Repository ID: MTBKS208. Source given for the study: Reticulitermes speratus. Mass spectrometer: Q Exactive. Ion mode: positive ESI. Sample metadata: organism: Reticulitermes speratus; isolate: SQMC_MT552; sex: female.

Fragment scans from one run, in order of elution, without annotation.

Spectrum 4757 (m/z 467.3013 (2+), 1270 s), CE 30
Product m/z,relative abundance
89.0605,1.00
133.0863,0.81
177.1127,0.26
87.0450,0.15
102.0682,0.11
149.1171,0.11
73.0290,0.11
80.0551,0.10
155.0991,0.09
134.0897,0.08
91.5923,0.07
221.1384,0.06
124.0814,0.05
73.0653,0.05

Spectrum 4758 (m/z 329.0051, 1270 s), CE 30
Product m/z,relative abundance
98.9847,1.00
184.9697,0.16
174.9927,0.11
159.0419,0.10
264.8743,0.09
226.8939,0.05
236.8774,0.05
282.8855,0.04
227.0164,0.04
176.9902,0.04
265.8747,0.02
125.0570,0.02
303.9435,0.02
116.9959,0.02

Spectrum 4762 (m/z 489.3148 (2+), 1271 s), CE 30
Product m/z,relative abundance
89.0605,1.00
133.0862,0.91
177.1123,0.27
87.0447,0.14
124.0810,0.13
149.1179,0.12
73.0290,0.12
102.0681,0.09
91.5931,0.09
155.1001,0.09
80.0550,0.08
221.1383,0.07
113.0604,0.06
283.1761,0.06

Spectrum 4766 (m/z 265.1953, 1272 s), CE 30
Product m/z,relative abundance
97.0083,1.00
139.0730,0.90
127.0734,0.76
84.9605,0.68
163.0281,0.40
139.0555,0.28
145.0179,0.18
149.0239,0.16
205.0750,0.15
78.9978,0.11
181.1024,0.11
102.9710,0.10
90.9773,0.09
181.0395,0.08

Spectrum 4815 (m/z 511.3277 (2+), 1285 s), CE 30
Product m/z,relative abundance
89.0605,1.00
133.0863,0.87
91.5925,0.33
102.0680,0.25
177.1126,0.24
124.0809,0.18
87.0446,0.15
991.4777,0.10
73.0291,0.09
787.7178,0.09
201.1705,0.08
237.0744,0.08
378.9781,0.08
250.8782,0.07

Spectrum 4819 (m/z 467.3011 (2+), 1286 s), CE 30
Product m/z,relative abundance
89.0605,1.00
133.0863,0.77
177.1123,0.25
102.0681,0.13
80.0553,0.13
87.0449,0.13
73.0291,0.11
149.1181,0.10
124.0809,0.07
155.0998,0.06
107.0708,0.06
221.1393,0.06
91.5907,0.05
131.0709,0.05

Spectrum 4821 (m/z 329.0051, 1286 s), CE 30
Product m/z,relative abundance
98.9848,1.00
184.9698,0.14
159.0420,0.13
174.9921,0.06
264.8737,0.06
227.0172,0.05
176.9893,0.04
282.8835,0.04
254.8887,0.03
226.8940,0.03
265.8759,0.03
236.8769,0.03
208.8825,0.02
318.0133,0.02

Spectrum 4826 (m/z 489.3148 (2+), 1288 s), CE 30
Product m/z,relative abundance
89.0605,1.00
133.0863,0.82
329.1769,0.25
177.1124,0.25
87.0448,0.14
347.1883,0.13
371.2246,0.11
124.0814,0.11
102.0683,0.09
91.5951,0.08
149.1178,0.08
107.0708,0.07
311.1682,0.07
155.0997,0.07

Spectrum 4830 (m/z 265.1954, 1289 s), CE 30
Product m/z,relative abundance
97.0082,1.00
139.0729,0.80
127.0732,0.77
84.9606,0.64
163.0286,0.43
139.0558,0.29
59.0499,0.18
149.0237,0.17
102.9709,0.15
205.0754,0.14
181.1021,0.14
145.0172,0.11
90.9776,0.10
87.0449,0.08

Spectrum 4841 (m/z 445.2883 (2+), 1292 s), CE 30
Product m/z,relative abundance
89.0606,1.00
133.0864,0.69
177.1131,0.23
87.0448,0.21
124.0810,0.13
73.0291,0.10
80.0554,0.10
155.0995,0.10
102.0681,0.10
91.5944,0.09
149.1167,0.06
134.0894,0.05
146.0933,0.05
221.1388,0.05

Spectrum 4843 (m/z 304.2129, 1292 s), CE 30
Product m/z,relative abundance
111.1174,1.00
69.0707,0.30
112.1207,0.08
199.1695,0.07
71.0499,0.02
70.0741,0.01
55.0550,0.01
89.0606,0.01
83.0863,0.01

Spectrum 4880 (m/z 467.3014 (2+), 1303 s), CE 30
Product m/z,relative abundance
89.0605,1.00
133.0863,0.73
177.1126,0.29
87.0451,0.18
91.5933,0.13
102.0681,0.12
149.1176,0.11
73.0290,0.09
124.0810,0.08
80.0550,0.08
155.0994,0.07
107.0710,0.06
131.0708,0.05
283.1759,0.05

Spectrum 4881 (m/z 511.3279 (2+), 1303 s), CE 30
Product m/z,relative abundance
89.0606,1.00
133.0863,0.87
177.1127,0.32
91.5922,0.30
87.0449,0.13
149.1173,0.10
876.1679,0.09
174.7268,0.08
244.2522,0.08
157.6281,0.07
109.2674,0.07
96.9844,0.07

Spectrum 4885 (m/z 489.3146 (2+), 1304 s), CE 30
Product m/z,relative abundance
89.0606,1.00
133.0863,0.71
177.1123,0.30
87.0447,0.14
80.0551,0.13
149.1176,0.11
102.0682,0.10
73.0294,0.09
199.1246,0.09
124.0809,0.07
221.1387,0.07
117.0915,0.06
265.1649,0.06
91.5941,0.06

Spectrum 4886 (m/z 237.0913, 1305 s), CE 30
Product m/z,relative abundance
125.0031,1.00
152.9978,0.82
106.9927,0.55
97.0083,0.40
134.9873,0.34
167.0499,0.32
177.0339,0.22
174.0218,0.15
130.9794,0.14
149.0238,0.14
111.9850,0.13
195.0448,0.12
149.0393,0.11
146.9745,0.10

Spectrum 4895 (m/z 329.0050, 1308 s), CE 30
Product m/z,relative abundance
98.9848,1.00
184.9696,0.13
159.0423,0.10
174.9927,0.08
264.8742,0.07
227.0167,0.05
282.8843,0.04
236.8779,0.03
176.9894,0.03
160.9178,0.03
283.8863,0.02
265.8782,0.02
252.9998,0.02
90.9774,0.02

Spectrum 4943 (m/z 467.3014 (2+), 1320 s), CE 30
Product m/z,relative abundance
89.0605,1.00
133.0862,0.87
177.1125,0.27
87.0449,0.17
102.0682,0.15
91.5944,0.13
80.0553,0.13
221.1380,0.09
73.0291,0.09
155.0988,0.09
149.1178,0.09
107.0708,0.07
124.0812,0.07
199.1253,0.06

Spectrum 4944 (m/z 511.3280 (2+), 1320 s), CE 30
Product m/z,relative abundance
89.0605,1.00
133.0862,0.94
177.1123,0.34
91.5933,0.33
87.0446,0.17
146.0945,0.13
149.1176,0.11
178.9197,0.10
102.0676,0.10
265.0628,0.09
80.0552,0.09
264.1137,0.09
435.5635,0.08
386.1552,0.08

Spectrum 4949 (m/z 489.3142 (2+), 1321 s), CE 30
Product m/z,relative abundance
89.0605,1.00
133.0863,0.78
177.1122,0.36
73.0292,0.13
80.0552,0.13
87.0447,0.13
149.1176,0.10
155.0994,0.10
102.0682,0.09
221.1386,0.08
124.0810,0.07
107.0708,0.06
91.5949,0.06
154.1228,0.06

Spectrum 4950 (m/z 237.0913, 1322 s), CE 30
Product m/z,relative abundance
125.0030,1.00
152.9978,0.67
106.9926,0.51
97.0083,0.38
134.9871,0.34
167.0499,0.29
195.0447,0.17
177.0340,0.17
111.9849,0.15
149.0242,0.15
130.9794,0.14
174.0216,0.13
179.1429,0.11
172.0424,0.09

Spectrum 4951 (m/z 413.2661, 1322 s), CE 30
Product m/z,relative abundance
177.9481,1.00
311.0618,0.87
341.6633,0.78
77.8862,0.68

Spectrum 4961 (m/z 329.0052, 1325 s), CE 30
Product m/z,relative abundance
98.9848,1.00
184.9700,0.17
159.0420,0.13
174.9929,0.09
264.8716,0.08
227.0175,0.06
176.9894,0.04
236.8790,0.03
90.9775,0.03
100.9892,0.02
282.8846,0.02
282.1192,0.02
283.8871,0.02
264.8469,0.02

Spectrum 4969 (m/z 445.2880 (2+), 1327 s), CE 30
Product m/z,relative abundance
89.0605,1.00
133.0864,0.79
177.1123,0.35
87.0447,0.20
73.0291,0.14
91.5927,0.12
80.0551,0.11
199.1255,0.11
102.0681,0.10
124.0813,0.10
149.1174,0.10
146.0942,0.09
107.0709,0.07
158.2049,0.06

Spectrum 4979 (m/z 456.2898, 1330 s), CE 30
Product m/z,relative abundance
355.1936,1.00
337.1824,0.74
397.2410,0.43
71.9301,0.25
356.1930,0.21
338.0999,0.17
133.9669,0.17
55.9355,0.17
192.0601,0.15

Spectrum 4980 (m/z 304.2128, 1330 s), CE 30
Product m/z,relative abundance
111.1174,1.00
69.0707,0.29
112.1207,0.08
199.1696,0.07
71.0499,0.02
55.0550,0.01
70.0740,0.01
89.0605,0.01
83.0864,0.01

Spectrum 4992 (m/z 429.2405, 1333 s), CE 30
Product m/z,relative abundance
251.2789,1.00
258.0431,0.98
240.2182,0.92
94.8590,0.86
55.0455,0.70
55.9135,0.70
54.9787,0.67

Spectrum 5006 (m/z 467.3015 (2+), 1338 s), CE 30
Product m/z,relative abundance
89.0606,1.00
133.0864,0.91
177.1127,0.29
87.0449,0.15
102.0682,0.12
124.0811,0.12
149.1177,0.11
91.5904,0.10
80.0553,0.09
73.0291,0.09
221.1398,0.08
155.0991,0.07
91.5966,0.07
134.0900,0.06

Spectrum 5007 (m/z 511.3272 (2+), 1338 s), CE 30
Product m/z,relative abundance
89.0607,1.00
133.0863,0.83
177.1123,0.26
87.0448,0.21
91.5924,0.17
73.0293,0.12
149.1181,0.10
124.0811,0.10
784.5328,0.08
131.0715,0.08
716.6091,0.08
644.9438,0.07
504.6736,0.07

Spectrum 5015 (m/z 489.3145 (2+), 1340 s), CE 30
Product m/z,relative abundance
89.0606,1.00
133.0863,0.78
177.1122,0.32
91.5955,0.17
87.0448,0.11
124.0812,0.10
73.0291,0.10
149.1171,0.10
91.5891,0.10
221.1391,0.08
102.0682,0.07
107.0712,0.06
155.0994,0.05
117.0920,0.05

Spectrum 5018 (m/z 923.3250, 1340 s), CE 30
Product m/z,relative abundance
923.3173,1.00
576.3556,0.52
214.0152,0.52
799.4855,0.50
752.5229,0.48
197.9385,0.44
